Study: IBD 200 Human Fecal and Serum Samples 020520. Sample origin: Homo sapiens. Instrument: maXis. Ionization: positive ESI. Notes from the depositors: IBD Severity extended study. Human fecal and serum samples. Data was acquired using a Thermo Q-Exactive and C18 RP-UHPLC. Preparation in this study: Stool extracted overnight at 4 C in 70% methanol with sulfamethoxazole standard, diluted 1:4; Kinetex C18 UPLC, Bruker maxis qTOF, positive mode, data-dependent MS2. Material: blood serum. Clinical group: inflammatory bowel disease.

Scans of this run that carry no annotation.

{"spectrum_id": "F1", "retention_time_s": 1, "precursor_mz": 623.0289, "productMz": [623.0317,540.0069,477.9902,558.0168,475.9938,393.9725,455.9884,541.0092,413.9796,415.9725,331.9553,351.9603,289.9471,457.9865], "i": [100,82,26,25,14,13,11,11,9,9,5,4,4,4]}

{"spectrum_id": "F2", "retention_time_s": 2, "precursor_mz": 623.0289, "productMz": [623.0319,540.0071,477.9897,558.0179,475.9945,393.9699,455.9888,541.0073,415.9712,413.9770,331.9571,457.9847,353.9557,351.9588,269.9401], "i": [100,77,27,25,14,13,11,10,9,8,7,5,4,4,4]}

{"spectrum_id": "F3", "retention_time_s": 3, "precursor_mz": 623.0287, "productMz": [623.0314,540.0055,477.9902,558.0169,455.9914,475.9948,393.9709,413.9781,415.9725,541.0070,331.9555,289.9442,457.9795,269.9376,351.9608,290.9301], "i": [100,81,30,24,14,13,13,11,11,10,8,6,6,4,4,4]}

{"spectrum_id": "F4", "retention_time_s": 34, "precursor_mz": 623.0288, "productMz": [623.0323,540.0073,558.0179,477.9919,475.9946,455.9884,393.9732,413.9789,541.0110,331.9534,415.9704,351.9616,559.0198,457.9826], "i": [100,75,26,26,15,12,12,8,8,7,7,5,5,4]}

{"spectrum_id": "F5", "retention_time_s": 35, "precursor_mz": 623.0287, "productMz": [623.0316,540.0071,477.9906,558.0135,455.9876,393.9719,475.9932,415.9737,541.0078,413.9777,331.9549,351.9632,353.9559,291.9411,457.9844,289.9453], "i": [100,87,32,26,17,17,17,11,9,8,6,5,5,4,4,4]}

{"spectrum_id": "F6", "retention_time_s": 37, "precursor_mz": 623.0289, "productMz": [623.0323,540.0069,477.9891,558.0176,393.9711,455.9879,475.9953,415.9724,541.0074,331.9533,351.9628,413.9787,353.9580,457.9836], "i": [100,84,33,29,16,14,14,11,9,7,6,6,4,4]}

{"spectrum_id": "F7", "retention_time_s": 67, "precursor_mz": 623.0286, "productMz": [623.0316,540.0056,477.9908,558.0167,475.9940,393.9701,455.9873,541.0115,413.9769,415.9761,331.9530,351.9622,457.9804,478.9920,289.9427,559.0243,269.9377,291.9398,353.9573], "i": [100,88,34,32,20,15,13,11,10,10,6,6,5,5,5,4,4,4,4]}

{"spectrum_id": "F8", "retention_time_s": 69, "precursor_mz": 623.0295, "productMz": [623.0317,540.0074,477.9878,558.0168,475.9947,393.9725,415.9730,455.9912,413.9767,331.9543,541.0062,351.9621,457.9855,291.9375,352.9460], "i": [100,78,24,20,18,13,12,11,11,6,6,5,5,4,4]}

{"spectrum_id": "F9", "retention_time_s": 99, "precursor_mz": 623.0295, "productMz": [623.0328,540.0064,558.0172,477.9892,393.9707,475.9943,455.9906,413.9751,415.9736,541.0098,457.9881,331.9574,289.9445,395.9650,333.9503,351.9628], "i": [100,78,26,25,14,13,11,7,7,7,6,6,6,4,4,3]}

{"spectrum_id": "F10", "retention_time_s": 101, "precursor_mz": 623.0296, "productMz": [623.0309,540.0048,477.9892,558.0168,393.9727,475.9948,455.9883,541.0068,415.9704,413.9793,331.9566,351.9605,478.9866,411.9826,457.9819,353.9590], "i": [100,67,32,24,15,14,13,11,9,7,6,5,4,4,3,3]}

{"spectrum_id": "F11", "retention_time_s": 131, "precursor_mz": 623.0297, "productMz": [623.0316,540.0067,477.9912,558.0158,393.9705,475.9958,455.9920,415.9726,541.0071,413.9789,331.9550,351.9594,289.9425,457.9859,287.9497,373.9668,395.9739], "i": [100,74,26,24,15,13,13,11,10,7,7,6,5,5,4,4,4]}

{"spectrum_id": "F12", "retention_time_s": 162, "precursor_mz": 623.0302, "productMz": [623.0310,540.0056,477.9890,558.0174,475.9942,393.9714,455.9911,415.9716,541.0100,413.9810,331.9548,333.9499,351.9614,478.9899,353.9571,373.9665], "i": [100,81,28,27,19,17,15,10,9,8,6,5,5,4,4,3]}

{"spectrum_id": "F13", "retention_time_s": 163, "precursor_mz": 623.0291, "productMz": [623.0316,540.0070,558.0167,477.9915,475.9937,393.9746,413.9814,455.9884,415.9732,541.0104,331.9541,351.9612,353.9583], "i": [100,87,30,26,18,15,12,12,11,7,6,6,4]}

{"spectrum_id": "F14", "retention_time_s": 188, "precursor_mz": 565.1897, "productMz": [565.1899,491.6590,492.1664,120.0804,557.1828,556.6919,440.1463,440.6515,483.1409,337.1561,492.6695,556.1857,493.1614,376.1496,483.6508,223.1083,382.1689,467.2732,495.1613,437.1184,365.1602,290.8733,454.1414,549.6731,543.2058,455.1355,486.0412,432.1415], "i": [100,43,12,8,8,8,6,6,6,5,5,4,3,3,3,3,3,3,3,3,3,3,3,3,3,3,3,3]}

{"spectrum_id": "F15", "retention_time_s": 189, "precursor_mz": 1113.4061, "productMz": [1113.4102,643.9963,645.0086,772.5853], "i": [100,6,5,4]}

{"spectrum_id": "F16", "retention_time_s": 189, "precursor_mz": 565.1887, "productMz": [565.1898,491.6583,492.1580,120.0807,454.1378,432.1254,542.6776,72.0822,440.1445,492.6579,325.0945,376.1224,463.1550,483.1448,556.6821,337.1536,398.9456], "i": [100,43,22,22,21,12,11,9,8,8,7,6,5,5,4,4,4]}

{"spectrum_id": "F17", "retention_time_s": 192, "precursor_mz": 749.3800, "productMz": [749.3804,489.2312,261.1636,129.0528,332.1956,233.1659,418.1935,258.1118,289.1494,400.1834,461.2367,315.1346,632.3056,731.3734,301.1163,490.2361,471.2229,255.1116,314.1734,419.1979,462.2401,120.0834,491.2378,175.1077,271.1380,201.0909,443.2290,575.2835], "i": [100,66,42,30,25,24,23,19,17,14,14,14,13,13,12,12,11,11,11,11,11,10,10,10,10,9,9,9]}

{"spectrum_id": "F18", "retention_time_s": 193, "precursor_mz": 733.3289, "productMz": [644.0084,733.3346,645.3314,445.2527,389.1308,632.7992,574.2889,632.3000,724.8248,274.1852,446.1464,709.2375,646.3351,708.2386,260.0876,360.1238,725.8378,645.0165,690.2606,544.1842,543.1698,644.9856], "i": [100,50,23,23,19,14,12,10,10,9,8,7,7,7,7,6,6,6,5,5,5,5]}

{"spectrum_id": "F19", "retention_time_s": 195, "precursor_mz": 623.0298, "productMz": [623.0308,540.0067,558.0151,477.9890,475.9939,455.9883,393.9693,413.9766,415.9728,331.9571,351.9593,541.0087,457.9886,395.9688,353.9598], "i": [100,76,33,25,14,14,12,10,9,8,7,7,5,4,4]}

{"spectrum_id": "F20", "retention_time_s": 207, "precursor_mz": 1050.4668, "productMz": [1050.4722,489.2303,762.3320,544.2386,633.2907,744.3324,562.2471,602.3218,819.3437,449.1787,1032.4465,745.3210,615.2788,605.2780,418.2026,634.2871,763.3148,616.2789,876.3659,490.2375,419.1939,534.2571,597.2491,877.3837,563.2397,703.3028,933.3928,432.1571], "i": [100,20,18,8,7,6,4,4,4,4,4,4,4,3,3,3,3,3,3,3,3,3,2,2,2,2,2,2]}

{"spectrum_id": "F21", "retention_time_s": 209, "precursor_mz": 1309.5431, "productMz": [1309.5488,644.0129,921.4276,1021.4011], "i": [100,6,5,5]}

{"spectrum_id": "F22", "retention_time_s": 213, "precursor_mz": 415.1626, "productMz": [227.0601,245.0710,263.0813,209.0501,228.0666,210.0556,191.0396,153.0231,264.0846], "i": [100,64,28,27,10,7,6,6,4]}

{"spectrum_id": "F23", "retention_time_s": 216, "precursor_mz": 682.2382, "productMz": [682.2404,253.1185,673.7400,120.0816,673.2603,674.2377,434.1362,557.1923,483.1486,638.7313,610.1494,629.7283], "i": [100,7,7,6,5,4,4,3,3,3,3,3]}

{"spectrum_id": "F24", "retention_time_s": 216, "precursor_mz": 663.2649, "productMz": [120.0823,253.1192,622.0284,106.0521,268.1324,121.0824,611.2402,214.1185,497.2028,431.1555,457.2161,177.1005,602.2432,488.6888,493.1324,498.2012,254.1224,586.2561,383.1826], "i": [100,44,12,11,10,9,9,7,7,6,5,5,5,5,5,5,4,4,4]}

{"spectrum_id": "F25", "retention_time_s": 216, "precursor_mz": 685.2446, "productMz": [682.2414,682.7432,683.2437,685.2520,615.7199,638.7223,120.0809,673.2266,630.2012], "i": [100,84,37,26,9,8,7,5,5]}

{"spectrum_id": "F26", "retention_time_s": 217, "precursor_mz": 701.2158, "productMz": [644.0111,701.2126,309.0189,645.0098,696.9639], "i": [100,35,5,5,5]}

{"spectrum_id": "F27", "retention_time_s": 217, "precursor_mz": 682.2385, "productMz": [682.2418,673.7231,644.0146,175.1101,622.0312,253.1200,589.0194,629.7171,549.1779,475.8134], "i": [100,13,11,9,8,8,7,6,5,5]}

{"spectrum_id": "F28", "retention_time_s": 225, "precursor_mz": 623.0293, "productMz": [623.0315,540.0074,477.9914,120.0817,558.0181,475.9935,393.9728,455.9891,541.0091,331.9541,415.9709,166.0886,413.9784,457.9843,351.9598], "i": [100,71,32,27,22,17,17,10,9,7,7,7,6,5,4]}

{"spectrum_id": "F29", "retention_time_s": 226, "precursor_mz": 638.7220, "productMz": [638.7253,565.1907,565.6935,120.0834,630.2166,482.6543,630.7244,483.1459,492.1613,556.1795,602.0380,631.2172,166.0850,629.7079,448.1393,556.6843,337.1575,491.6595,505.1655,542.6961,616.2189,205.1009,391.1293,454.1415,566.6934,214.1139,451.4464,240.1386], "i": [100,19,9,9,7,5,4,4,4,3,3,3,3,3,3,3,3,3,2,2,2,2,2,2,2,2,2,1]}

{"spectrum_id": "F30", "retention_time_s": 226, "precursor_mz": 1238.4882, "productMz": [1073.4122,1238.4962,1074.4172,740.2833,869.3232,926.3444,870.3280,1045.4248,1075.4263,1221.4779,927.3503,741.2791,611.2433,852.2936,628.2643,909.3145,612.2451,928.3484,1046.4222,1222.4865,1056.3910,629.2579,972.3790,910.3453,971.3692,1220.4940,497.1904,851.3058], "i": [100,87,65,65,56,50,26,21,20,19,18,17,14,12,11,10,10,9,9,9,9,8,7,7,6,6,6,6]}
